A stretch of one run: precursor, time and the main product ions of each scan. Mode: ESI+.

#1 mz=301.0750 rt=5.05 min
# over 40%
301.0791
# 10 to 40%
85.0644 125.0620 156.0489
# up to 10%
100.0821 129.0561 131.0022 186.1418 208.9824 239.0662 241.0709 256.9439 267.1901 282.1401

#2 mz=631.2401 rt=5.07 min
# over 40%
345.1467
# 10 to 40%
241.0974 299.1402 346.1478 381.3146 399.3287 631.2422
# up to 10%
102.0533 239.1177 242.0764 266.1173 284.1161 317.1497 417.3466

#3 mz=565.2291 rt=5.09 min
# over 40%
313.1171 341.1144 359.1227 511.1995 529.2115
# 10 to 40%
120.0801 148.0751 164.0934 187.0851 207.1149 317.1125 342.1130 530.2210 565.2310

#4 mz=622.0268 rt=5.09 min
# over 40%
622.0300
# 10 to 40%
540.0048
# up to 10%
85.0274 228.9106 245.9361 267.9394 287.9521 393.9727 442.3482 455.9833 475.9982 477.9866 558.0316 619.3949

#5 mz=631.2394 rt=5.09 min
# over 40%
345.1455
# 10 to 40%
120.0790 159.0220 160.0758 235.1183 297.1160 299.1420 346.1428 381.3192 392.1377 417.3325 455.1731 464.1801 626.9840

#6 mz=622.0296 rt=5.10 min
# over 40%
622.0289
# 10 to 40%
540.0070
# up to 10%
120.0813 204.9732 245.9393 290.9283 428.1322 438.2642 455.9817 475.9912 477.9901 558.0172 617.0692 619.4007

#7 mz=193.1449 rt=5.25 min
# over 40%
83.0733
# 10 to 40%
82.0661 84.0785 98.0225 110.0994 132.0034 133.1056 135.0439 138.1261 150.0151 152.0819 175.1515 184.1044
# up to 10%
130.0450

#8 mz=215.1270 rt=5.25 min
# over 40%
105.0550
# 10 to 40%
98.9743 122.0000 131.9302 150.0735 156.0347 158.0444 189.0779 191.0475 195.0867 199.1756 203.1314 207.9337 215.1260

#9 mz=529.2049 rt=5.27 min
# over 40%
529.2104
# 10 to 40%
140.9842 164.0721 165.1262 169.0597 177.1214 231.1155 245.0763 268.0909 291.9839 304.1628 353.1801 434.1910 527.3051

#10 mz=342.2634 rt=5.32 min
# over 40%
342.2648
# 10 to 40%
85.0277 240.2330
# up to 10%
81.0689 97.1003 163.1424 164.1502 181.1559 199.1659 233.0559 241.2341 242.2491 283.1901 298.1619

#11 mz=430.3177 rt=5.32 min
# over 40%
430.3159
# up to 10%
85.0243 95.0860 98.9707 144.1041 145.0954 213.1758 270.2172 287.2190 288.2230 297.1135 307.9995 308.9254 401.0617

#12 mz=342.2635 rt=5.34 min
# over 40%
240.2330 342.2651
# 10 to 40%
85.0275
# up to 10%
83.0831 86.0311 121.1018 135.1152 144.0997 157.0443 163.1487 181.1597 241.2354 283.1920 284.1920

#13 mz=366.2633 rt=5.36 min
# over 40%
366.2646
# 10 to 40%
85.0256 95.0839 121.0976 122.0332 130.0832 144.9926 161.1325 251.1680 256.0905 275.1956 277.1425 345.1462 364.1441

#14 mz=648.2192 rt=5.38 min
# over 40%
299.1404
# 10 to 40%
148.0770 242.1002 257.0936 258.1329 300.1332 315.1325 367.1245 417.1660 473.3133 474.3127 531.1867 640.4864 646.4154

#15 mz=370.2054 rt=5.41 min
# over 40%
370.2063
# 10 to 40%
79.0523 80.9465 123.0755 139.0560 151.1469 161.1289 174.0468 216.1560 228.9155 252.1793 287.0692 310.1791 324.1971

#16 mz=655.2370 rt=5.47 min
# over 40%
451.1487 655.2400
# 10 to 40%
89.0596 155.0994 299.1378 322.1361 335.1463 357.0439 357.1079 358.1107 405.1415 406.1484 450.1380 452.1485

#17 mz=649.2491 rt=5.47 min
# over 40%
299.1373
# 10 to 40%
187.0869 188.0727 205.0961 300.1422 649.2505
# up to 10%
162.0531 212.1286 225.1005 226.1087 228.1099 341.1133 631.2278 633.2492

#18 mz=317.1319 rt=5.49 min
# over 40%
299.1363 299.1601
# 10 to 40%
157.1025 206.1077 229.0779 257.2477 259.0764 263.1204 268.1140 271.1416 282.1170 300.1703 308.1205 314.9956

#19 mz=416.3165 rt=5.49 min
# over 40%
416.3211
# 10 to 40%
76.0406 119.0839 121.1012 158.9756 173.1348 177.1684 193.1259 212.1826 241.1949 281.0715 306.9042 323.2705 341.2943

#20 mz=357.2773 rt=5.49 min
# over 40%
357.2794
# 10 to 40%
131.0880 135.1188 147.1138 149.0929 163.1478 201.1600 215.1826 247.1700 261.1852 317.1672
# up to 10%
167.1091 243.2124 245.0871

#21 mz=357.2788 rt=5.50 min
# over 40%
357.2820
# 10 to 40%
121.0980 149.1207 201.1580
# up to 10%
97.0614 109.1039 119.0852 133.1011 215.1794 216.1826 243.0580 243.2089 261.1811 274.0406

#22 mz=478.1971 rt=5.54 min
# over 40%
478.1994
# 10 to 40%
297.1233 390.1846 450.2031 451.2076 460.1906
# up to 10%
152.0690 269.1273 271.1092 298.1250 331.1730 342.1629 359.1625 461.1935

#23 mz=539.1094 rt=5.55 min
# over 40%
184.0739 539.1124
# 10 to 40%
104.1066 105.1090 314.1357 358.1538 421.0836 422.0967 480.0912 507.5028 518.3314 519.3201
# up to 10%
258.1193 323.1442

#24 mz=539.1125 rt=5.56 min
# over 40%
125.0010 184.0711 518.3199 519.3276 539.1117
# 10 to 40%
104.1081 203.0331 208.8474 259.1265 282.9862 463.1939 498.4959 520.3401 536.3290

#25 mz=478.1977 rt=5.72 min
# over 40%
478.1995
# 10 to 40%
152.0717 194.0809 269.1295 287.1398 297.1234 299.1397 330.1593 450.1982 451.2047 460.1896
# up to 10%
134.0609 210.1123 288.1394

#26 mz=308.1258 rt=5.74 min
# over 40%
308.1261
# up to 10%
80.9467 83.0699 84.9590 121.0998 130.8917 167.9953 207.8765 211.0812 215.0146 228.0951 262.0886 282.9933 291.1985

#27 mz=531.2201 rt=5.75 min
# over 40%
355.1921 531.2211
# 10 to 40%
309.1801
# up to 10%
184.0716 203.0754 205.1276 245.0682 278.2209 299.1321 308.1282 320.2606 399.0273 485.1791 485.2252

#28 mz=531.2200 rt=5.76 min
# over 40%
531.2192
# 10 to 40%
184.0729 355.1890 356.1898
# up to 10%
75.9217 199.0224 245.0787 309.1809 310.1846 334.2816 471.0839 485.2206 507.1125 529.3505

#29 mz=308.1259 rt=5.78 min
# over 40%
308.1263
# up to 10%
118.9992 121.0620 176.0831 194.0741 202.8679 216.9239 251.1983 269.7664 270.1074 284.8256 291.0388 300.0823 304.9185

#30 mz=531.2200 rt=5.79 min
# over 40%
531.2184
# 10 to 40%
133.0910 184.0701 203.1204 216.8755 223.1742 245.0776 258.1120 296.2026 308.1240 340.1264 355.1885 529.2385 529.3364

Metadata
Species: Homo sapiens
Instrument: maXis 4G
Preparation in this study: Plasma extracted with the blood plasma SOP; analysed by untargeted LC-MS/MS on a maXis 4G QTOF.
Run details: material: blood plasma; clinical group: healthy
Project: Nobel twin study blood plasma
